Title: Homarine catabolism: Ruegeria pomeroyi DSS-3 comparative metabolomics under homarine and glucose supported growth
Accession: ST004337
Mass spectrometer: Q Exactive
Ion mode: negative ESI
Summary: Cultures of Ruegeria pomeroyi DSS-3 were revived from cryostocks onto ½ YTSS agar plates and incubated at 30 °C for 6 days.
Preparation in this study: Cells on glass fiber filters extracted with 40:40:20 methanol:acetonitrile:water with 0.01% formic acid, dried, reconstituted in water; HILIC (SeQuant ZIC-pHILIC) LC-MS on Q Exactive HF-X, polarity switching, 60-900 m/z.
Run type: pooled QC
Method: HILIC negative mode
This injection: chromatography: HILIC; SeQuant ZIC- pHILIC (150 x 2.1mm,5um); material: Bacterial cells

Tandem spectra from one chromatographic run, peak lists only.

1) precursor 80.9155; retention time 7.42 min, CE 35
64.0180 = 1%; 65.0133 = 3%; 80.9156 = 100%

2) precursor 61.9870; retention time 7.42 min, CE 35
61.9872 = 100%; 61.9952 = 24%

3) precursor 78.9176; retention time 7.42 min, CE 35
78.9177 = 100%; 78.9657 = 5%; 78.9730 = 1%

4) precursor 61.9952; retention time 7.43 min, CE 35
61.9872 = 100%; 61.9952 = 25%

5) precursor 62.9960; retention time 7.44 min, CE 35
62.9961 = 100%

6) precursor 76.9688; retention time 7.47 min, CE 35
59.9661 = 4%; 76.9688 = 100%

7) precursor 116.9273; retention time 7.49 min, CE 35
99.9246 = 24%; 116.9274 = 100%

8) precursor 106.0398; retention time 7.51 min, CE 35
50.5111 = 3%; 64.0180 = 12%; 65.0132 = 24%; 66.5607 = 3%; 66.6333 = 3%; 69.2337 = 3%; 69.4427 = 3%; 83.3059 = 3%; 95.3513 = 3%; 106.0399 = 100%

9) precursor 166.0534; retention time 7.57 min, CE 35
79.9561 = 46%; 80.9639 = 4%; 90.0085 = 1%; 166.0535 = 100%

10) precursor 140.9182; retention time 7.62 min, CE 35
63.1294 = 79%; 66.0623 = 87%; 66.5400 = 79%; 75.1152 = 100%; 90.8262 = 89%; 99.7697 = 85%; 119.6634 = 96%; 124.6702 = 94%

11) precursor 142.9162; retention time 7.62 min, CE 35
51.0281 = 90%; 99.9829 = 100%; 130.9465 = 92%

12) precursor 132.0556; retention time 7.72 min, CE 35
67.0289 = 59%; 70.9440 = 17%; 75.0712 = 22%; 91.0289 = 100%; 105.0447 = 21%; 117.1174 = 19%; 123.1191 = 21%; 123.9281 = 20%; 123.9723 = 28%; 132.0555 = 64%

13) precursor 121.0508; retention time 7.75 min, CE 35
71.0009 = 47%; 75.0717 = 50%; 75.9653 = 45%; 80.9156 = 81%; 81.8831 = 45%; 121.0506 = 100%

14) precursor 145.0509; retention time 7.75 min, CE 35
57.9247 = 39%; 118.0399 = 100%; 123.0135 = 41%; 123.9286 = 53%; 123.9533 = 42%

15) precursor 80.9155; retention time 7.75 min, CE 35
80.9156 = 100%; 81.0445 = 1%

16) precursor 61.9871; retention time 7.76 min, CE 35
61.9872 = 100%; 61.9952 = 37%

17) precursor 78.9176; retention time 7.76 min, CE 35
78.9176 = 100%; 78.9656 = 1%

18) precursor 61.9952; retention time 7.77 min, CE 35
61.9871 = 100%; 61.9952 = 37%

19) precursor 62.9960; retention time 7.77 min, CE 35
59.0074 = 1%; 60.9302 = 1%; 60.9950 = 1%; 62.9962 = 100%

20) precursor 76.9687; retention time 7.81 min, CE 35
59.9661 = 4%; 76.9688 = 100%

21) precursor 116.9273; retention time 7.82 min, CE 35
99.9246 = 24%; 116.9274 = 100%

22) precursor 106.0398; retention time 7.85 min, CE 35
50.6190 = 2%; 58.5245 = 2%; 64.0181 = 13%; 65.0133 = 21%; 68.7560 = 2%; 96.3821 = 3%; 97.3146 = 2%; 106.0399 = 100%

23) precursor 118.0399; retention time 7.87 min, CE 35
98.1164 = 9%; 100.9248 = 100%; 118.0401 = 12%

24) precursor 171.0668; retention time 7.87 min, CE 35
61.0625 = 18%; 65.0133 = 48%; 87.9315 = 18%; 89.0135 = 18%; 96.9588 = 26%; 100.9794 = 16%; 105.0447 = 29%; 123.9296 = 18%; 127.0754 = 25%; 144.0562 = 43%; 171.0673 = 100%

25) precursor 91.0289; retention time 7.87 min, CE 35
50.0025 = 24%; 59.9661 = 6%; 59.9929 = 5%; 64.0180 = 12%; 74.9895 = 92%; 91.0289 = 100%

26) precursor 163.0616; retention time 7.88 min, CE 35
80.9155 = 34%; 82.0836 = 31%; 121.0509 = 100%; 163.0612 = 30%

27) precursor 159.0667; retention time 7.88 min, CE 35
65.0135 = 40%; 78.9176 = 87%; 90.9753 = 36%; 115.0752 = 58%; 121.1174 = 33%; 123.9300 = 39%; 134.8524 = 39%; 159.0664 = 100%

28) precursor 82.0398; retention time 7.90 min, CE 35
60.0173 = 13%; 63.0522 = 13%; 64.0180 = 15%; 66.0086 = 14%; 72.9966 = 14%; 82.0398 = 100%

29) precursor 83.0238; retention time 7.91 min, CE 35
60.9127 = 1%; 65.0132 = 3%; 69.0009 = 2%; 83.0238 = 100%

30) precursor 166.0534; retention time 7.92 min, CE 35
79.9561 = 48%; 80.9639 = 4%; 166.0535 = 100%

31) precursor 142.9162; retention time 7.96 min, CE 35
64.9859 = 63%; 74.1058 = 66%; 120.0880 = 66%; 123.9766 = 100%

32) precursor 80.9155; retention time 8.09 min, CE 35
80.9156 = 100%; 80.9639 = 1%; 81.0445 = 1%

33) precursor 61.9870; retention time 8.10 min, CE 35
61.9872 = 100%; 61.9952 = 28%

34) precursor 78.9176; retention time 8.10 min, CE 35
78.9176 = 100%; 78.9656 = 1%

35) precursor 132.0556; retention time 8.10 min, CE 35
67.0290 = 68%; 81.0447 = 31%; 81.8852 = 16%; 85.9335 = 15%; 91.0290 = 100%; 103.1047 = 15%; 105.0446 = 54%; 118.9021 = 16%; 123.9339 = 24%; 132.0556 = 93%

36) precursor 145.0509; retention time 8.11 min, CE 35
95.0461 = 14%; 118.0400 = 100%; 123.9343 = 14%; 123.9818 = 15%; 126.9089 = 14%; 136.9100 = 16%; 145.0511 = 46%

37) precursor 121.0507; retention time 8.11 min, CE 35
69.9972 = 35%; 71.0856 = 35%; 93.0334 = 37%; 121.0508 = 100%

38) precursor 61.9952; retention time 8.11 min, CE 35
61.9872 = 100%; 61.9952 = 27%

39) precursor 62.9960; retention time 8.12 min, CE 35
62.9962 = 100%

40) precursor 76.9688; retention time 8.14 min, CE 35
59.9661 = 4%; 76.9688 = 100%
